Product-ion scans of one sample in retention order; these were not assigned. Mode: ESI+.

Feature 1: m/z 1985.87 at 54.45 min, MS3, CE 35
1978.262 (7), 1976.083 (100), 1973.920 (7), 1973.050 (24), 1970.893 (9), 1964.747 (17), 1962.723 (20), 1960.058 (16), 1958.193 (8), 1954.583 (13), 1943.258 (16), 1924.695 (17), 1921.102 (8), 1903.886 (14), 1890.429 (10), 1885.037 (9), 1877.233 (5), 1837.899 (10)

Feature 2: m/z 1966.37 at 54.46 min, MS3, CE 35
1963.237 (10), 1959.059 (22), 1955.516 (15), 1954.347 (12), 1944.942 (33), 1938.429 (100), 1934.662 (22), 1933.393 (13), 1929.694 (44), 1923.634 (34), 1918.714 (54), 1910.775 (15), 1907.577 (15), 1888.870 (26), 1887.999 (14), 1859.585 (19), 1847.712 (9), 1826.026 (16)

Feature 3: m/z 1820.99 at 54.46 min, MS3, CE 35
1817.186 (57), 1808.919 (15), 1808.244 (100), 1807.110 (68), 1804.400 (51), 1792.315 (16), 1787.023 (20), 1775.108 (50), 1768.342 (21), 1746.739 (13), 1735.028 (12), 1714.237 (29), 1691.692 (15), 1678.022 (13), 1662.051 (23), 1588.604 (12), 889.667 (9), 602.504 (9)

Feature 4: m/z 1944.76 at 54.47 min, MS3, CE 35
1939.631 (36), 1929.934 (11), 1927.115 (94), 1925.877 (11), 1920.623 (17), 1915.714 (62), 1912.695 (44), 1905.241 (63), 1899.850 (27), 1895.038 (11), 1888.902 (14), 1887.458 (35), 1871.473 (11), 1841.627 (100), 1834.269 (15), 1792.199 (12), 1785.609 (22), 1255.516 (11)

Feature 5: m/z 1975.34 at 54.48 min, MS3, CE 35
1973.673 (29), 1972.794 (18), 1971.207 (24), 1967.442 (48), 1961.376 (33), 1958.871 (32), 1955.399 (30), 1954.061 (18), 1951.968 (38), 1941.719 (22), 1940.625 (18), 1937.381 (55), 1935.193 (17), 1932.023 (27), 1902.910 (100), 1883.225 (51), 1877.928 (20), 1865.816 (60)

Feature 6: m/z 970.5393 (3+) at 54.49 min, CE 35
1985.793 (25), 1974.748 (18), 1958.583 (50), 1952.747 (15), 1340.965 (24), 1340.187 (75), 1235.191 (68), 1192.585 (18), 1151.870 (16), 1084.757 (34), 1029.480 (26), 997.669 (19), 941.143 (54), 931.454 (100), 898.702 (18), 893.909 (17), 859.679 (27), 731.102 (17)

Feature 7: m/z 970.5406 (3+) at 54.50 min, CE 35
1973.157 (25), 1449.595 (17), 1340.800 (62), 1340.174 (45), 1235.370 (52), 1192.535 (16), 1151.796 (17), 1084.912 (28), 1029.522 (30), 997.827 (16), 941.096 (47), 931.674 (100), 908.660 (14), 898.689 (13), 894.023 (16), 880.090 (19), 859.630 (18), 731.123 (17)

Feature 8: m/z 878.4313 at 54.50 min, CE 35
860.468 (3), 855.894 (4), 814.242 (5), 765.598 (3), 734.162 (2), 659.532 (2), 634.154 (100), 606.105 (5), 560.388 (21), 489.323 (80), 487.176 (17), 390.167 (31), 318.991 (5)

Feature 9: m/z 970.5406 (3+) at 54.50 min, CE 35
1340.800 (82), 1340.163 (29), 1235.490 (54), 1192.537 (15), 1085.244 (13), 1084.586 (17), 1029.498 (30), 997.912 (17), 941.675 (28), 941.071 (29), 931.759 (100), 908.604 (12), 894.181 (16), 880.108 (13), 859.563 (18), 795.700 (13), 730.991 (15), 576.532 (13)

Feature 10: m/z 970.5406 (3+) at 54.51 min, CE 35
1999.271 (61), 1994.763 (16), 1991.884 (58), 1988.547 (26), 1973.108 (100), 1969.192 (83), 1967.719 (15), 1967.113 (29), 1965.118 (70), 1959.930 (31), 1959.081 (13), 1955.290 (18), 1942.784 (18), 1941.624 (27), 1939.990 (15), 1921.659 (12), 1916.176 (24), 1902.545 (11)

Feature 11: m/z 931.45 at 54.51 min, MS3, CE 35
908.503 (29), 893.710 (46), 882.597 (100), 825.325 (17), 824.595 (27), 803.412 (13), 801.538 (26), 783.472 (29), 776.728 (5), 753.396 (11), 730.443 (8), 714.436 (14), 683.639 (7), 674.747 (17), 631.946 (12), 575.617 (17), 437.268 (22), 384.654 (16)

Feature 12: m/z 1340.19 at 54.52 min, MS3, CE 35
1284.985 (45), 1277.861 (27), 1249.998 (69), 1218.295 (29), 1200.228 (26), 1194.214 (57), 1193.531 (40), 1124.423 (42), 1122.061 (99), 1106.689 (35), 1079.286 (100), 993.545 (48), 929.549 (44), 852.650 (54), 791.144 (42), 783.582 (53), 719.320 (30), 548.161 (24)

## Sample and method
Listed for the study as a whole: food metagenome, blank sample
MS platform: LTQ-FT (Thermo Fisher Scientific)
Sample: organism: food metagenome; food: Cheese (Parmesan)
Dataset: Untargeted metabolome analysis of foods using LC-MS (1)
